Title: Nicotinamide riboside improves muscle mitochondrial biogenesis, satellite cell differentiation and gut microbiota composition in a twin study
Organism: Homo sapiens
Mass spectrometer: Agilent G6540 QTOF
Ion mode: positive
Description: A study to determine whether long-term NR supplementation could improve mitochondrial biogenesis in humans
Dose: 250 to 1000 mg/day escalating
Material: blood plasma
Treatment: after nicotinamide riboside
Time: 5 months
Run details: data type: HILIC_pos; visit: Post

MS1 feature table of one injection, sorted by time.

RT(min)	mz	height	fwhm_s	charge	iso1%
8.89	325.203	6.4e2	7	-	-
8.89	181.132	4.6e2	6	-	-
8.90	244.191	8.8e2	10	-	-
8.90	395.357	5.5e2	21	-	-
8.90	227.171	5.4e2	7	-	-
8.90	211.002	4.8e2	13	-	-
8.91	251.184	5.4e2	7	-	-
8.92	169.061	3.8e2	29	-	-
8.93	177.957	7.5e2	18	-	-
8.93	145.076	6.8e2	10	-	-
8.93	312.362	4.8e2	7	-	-
8.94	408.368	1.1e3	3	-	-
8.94	424.366	6.4e2	6	-	-
8.94	203.062	5.6e2	5	-	-
8.94	279.157	5.5e2	13	-	-
8.94	255.941	4.5e2	3	-	-
8.94	151.035	4.1e2	9	-	-
8.94	340.352	3.8e2	16	-	-
8.95	272.232	3.8e2	3	-	-
8.96	284.294	6.7e2	23	-	-
8.96	439.379	4.5e2	10	-	-
8.96	380.340	4.5e2	5	-	-
8.97	229.199	5.1e2	34	-	-
8.97	308.293	4.3e2	9	-	-
8.97	369.384	4.0e2	15	-	-
8.98	142.097	6.3e2	7	-	-
8.98	377.327	4.1e2	7	-	-
8.99	103.050	5.8e2	25	-	-
8.99	556.443	5.3e2	21	-	-
9.00	255.945	4.8e2	4	-	-
9.00	385.349	3.8e2	6	-	-
9.01	364.340	6.1e2	15	-	-
9.01	322.285	4.8e2	7	-	-
9.01	273.254	4.2e2	12	-	-
9.01	275.934	4.1e2	7	-	-
9.02	226.179	5.9e2	9	-	-
9.02	239.083	3.9e2	4	-	-
9.03	380.337	4.6e2	6	-	-
9.04	124.039	5.8e2	7	-	-
9.04	171.149	5.2e2	6	-	-
9.04	152.948	4.7e2	9	-	-
9.05	193.142	8.7e2	8	-	-
9.05	146.081	4.5e2	7	-	-
9.05	271.917	4.2e2	20	-	-
9.06	227.178	6.2e2	4	-	-
9.07	203.064	5.1e2	10	-	-
9.08	276.194	6.2e2	10	-	-
9.09	284.295	6.3e2	23	-	-
9.11	123.084	8.1e2	20	-	-
9.11	239.150	5.6e2	4	-	-
9.11	162.126	5.1e2	5	-	-
9.14	137.070	6.3e2	16	-	-
9.15	279.162	6.9e2	4	-	-
9.17	225.130	5.9e2	9	-	-
9.18	151.035	4.8e2	9	-	-
9.18	308.292	4.0e2	5	-	-
9.19	384.347	9.9e2	20	-	-
9.19	336.326	6.5e2	28	-	-
9.19	227.176	5.1e2	3	-	-
9.19	565.567	4.1e2	5	-	-
9.20	382.377	7.5e2	4	-	-
9.20	237.231	7.2e2	8	-	-
9.20	208.133	6.1e2	16	-	-
9.20	212.144	5.1e2	2	-	-
9.22	165.111	8.1e2	9	-	-
9.22	350.323	6.7e2	10	-	-
9.23	104.070	8.7e2	15	-	-
9.23	380.339	4.9e2	7	-	-
9.23	156.112	4.8e2	11	-	-
9.23	340.351	4.5e2	13	-	-
9.23	538.539	4.0e2	4	-	-
9.24	272.231	4.5e2	4	-	-
9.25	226.163	4.3e2	9	-	-
9.26	393.288	5.0e2	6	-	-
9.26	439.379	4.3e2	10	-	-
9.27	394.165	1.1e3	78	-	-
9.28	84.959	5.1e2	31	-	-
9.28	413.265	4.6e2	27	-	-
9.28	243.287	4.2e2	29	-	-
9.29	251.186	3.9e2	10	-	-
9.30	112.039	4.9e2	35	-	-
9.31	424.364	8.1e2	10	-	-
9.31	540.450	5.7e2	4	-	-
9.31	226.179	5.3e2	5	-	-
9.32	380.333	5.0e2	4	-	-
9.32	226.159	4.0e2	20	-	-
9.34	266.221	4.5e2	7	-	-
9.34	395.351	4.4e2	4	-	-
9.34	181.170	4.1e2	6	-	-
9.35	199.130	6.0e2	26	-	-
9.36	203.064	6.3e2	11	-	-
9.36	512.419	4.5e2	7	-	-
9.37	212.144	6.9e2	7	-	-
9.37	308.293	4.2e2	7	-	-
9.38	239.149	4.0e2	10	-	-
9.39	708.509	6.4e2	63	-	-
9.39	336.321	6.1e2	9	-	-
9.41	279.161	6.5e2	2	-	-
9.41	208.134	5.8e2	6	-	-
9.41	419.317	3.8e2	7	-	-
9.42	424.366	4.2e2	10	-	-
9.44	157.170	3.8e2	13	-	-
9.46	243.288	4.9e2	13	-	-
9.47	122.054	1.3e3	27	-	-
9.47	276.196	1.0e3	15	-	-
9.48	482.401	9.3e2	9	-	-
9.48	90.935	6.8e2	6	-	-
9.49	227.175	6.1e2	13	-	-
9.49	428.337	5.8e2	28	-	-
9.49	239.083	3.7e2	10	-	-
9.50	123.055	6.2e2	21	-	-
9.50	665.458	4.0e2	7	-	-
9.51	393.290	6.1e2	14	-	-
9.51	229.199	5.8e2	32	-	-
9.53	211.003	5.4e2	3	-	-
9.54	208.135	5.8e2	7	-	-
9.55	182.985	1.2e3	9	-	-
9.55	279.159	4.7e2	10	-	-
9.55	439.378	4.6e2	4	-	-
9.56	124.039	4.7e2	28	-	-
9.56	237.232	4.4e2	13	-	-
9.57	437.343	9.5e2	9	-	-
9.57	244.190	8.9e2	17	-	-
9.57	195.185	5.5e2	6	-	-
9.58	212.145	7.1e2	7	-	-
9.58	115.088	4.9e2	4	-	-
9.58	234.955	4.1e2	7	-	-
9.58	439.384	4.0e2	5	-	-
9.59	131.164	5.1e2	4	-	-
9.60	675.672	4.4e2	6	-	-
9.61	540.447	4.7e2	37	-	-
9.62	235.003	6.9e2	4	-	-
9.63	336.324	7.1e2	10	-	-
9.63	273.253	4.2e2	11	-	-
9.64	358.365	4.2e2	4	-	-
9.66	385.349	4.4e2	9	-	-
9.68	193.930	4.1e2	7	-	-
9.70	137.071	6.6e2	25	-	-
9.71	336.323	7.7e2	26	-	-
9.71	284.294	4.6e2	26	-	-
9.71	211.002	4.5e2	4	-	-
9.73	251.184	4.2e2	7	-	-
9.74	393.289	4.6e2	6	-	-
9.74	136.930	3.8e2	17	-	-
9.75	125.107	1.5e3	26	-	-
9.75	312.364	5.7e2	7	-	-
9.77	237.233	7.4e2	12	-	-
9.77	350.326	6.7e2	15	-	-
9.77	439.381	5.3e2	6	-	-
9.78	384.402	7.4e2	12	-	-
9.78	452.396	4.2e2	6	-	-
9.78	140.081	4.1e2	4	-	-
9.79	123.084	6.6e2	9	-	-
9.79	708.509	5.5e2	13	-	-
9.80	149.023	1.0e3	13	-	-
9.80	208.134	9.4e2	3	-	-
9.80	199.131	6.7e2	12	-	-
9.80	408.366	5.6e2	7	-	-
9.82	119.089	1.4e3	8	-	-
9.82	141.959	9.2e2	24	-	-
9.82	237.171	5.7e2	10	-	-
9.82	340.349	4.9e2	20	-	-
9.82	395.357	3.8e2	5	-	-
9.83	279.160	6.7e2	22	-	-
9.83	226.180	4.5e2	13	-	-
9.84	195.186	5.7e2	19	-	-
9.84	157.170	4.4e2	9	-	-
9.86	419.316	5.0e2	7	-	-
9.86	358.367	4.3e2	12	-	-
9.86	422.323	4.0e2	7	-	-
9.87	111.091	3.8e2	7	-	-
9.88	172.957	7.0e2	8	-	-
9.89	395.168	4.1e2	34	-	-
9.90	372.348	4.2e2	15	-	-
9.91	408.368	5.9e2	7	-	-
9.91	452.392	5.6e2	9	-	-
9.93	223.156	6.6e2	5	-	-
9.93	251.184	4.1e2	7	-	-
9.94	675.678	5.8e2	10	-	-
9.94	393.291	5.3e2	15	-	-
9.95	243.287	7.0e2	7	-	-
9.95	226.161	4.3e2	7	-	-
9.95	210.161	4.0e2	8	-	-
9.96	196.151	4.6e2	15	-	-
9.96	380.338	3.7e2	4	-	-
9.97	336.327	6.7e2	7	-	-
9.97	143.117	4.7e2	6	-	-
9.98	322.283	6.1e2	2	-	-
9.99	309.226	4.8e2	12	-	-
10.00	161.070	4.3e2	5	-	-
10.02	203.064	4.5e2	12	-	-
10.02	214.254	4.0e2	9	-	-
10.03	244.193	6.8e2	7	-	-
10.03	111.092	4.5e2	4	-	-
10.03	196.124	4.4e2	9	-	-
10.03	128.081	4.1e2	13	-	-
10.04	166.121	5.2e2	24	-	-
10.05	104.070	6.6e2	15	-	-
10.05	424.365	5.3e2	16	-	-
10.05	385.349	4.0e2	13	-	-
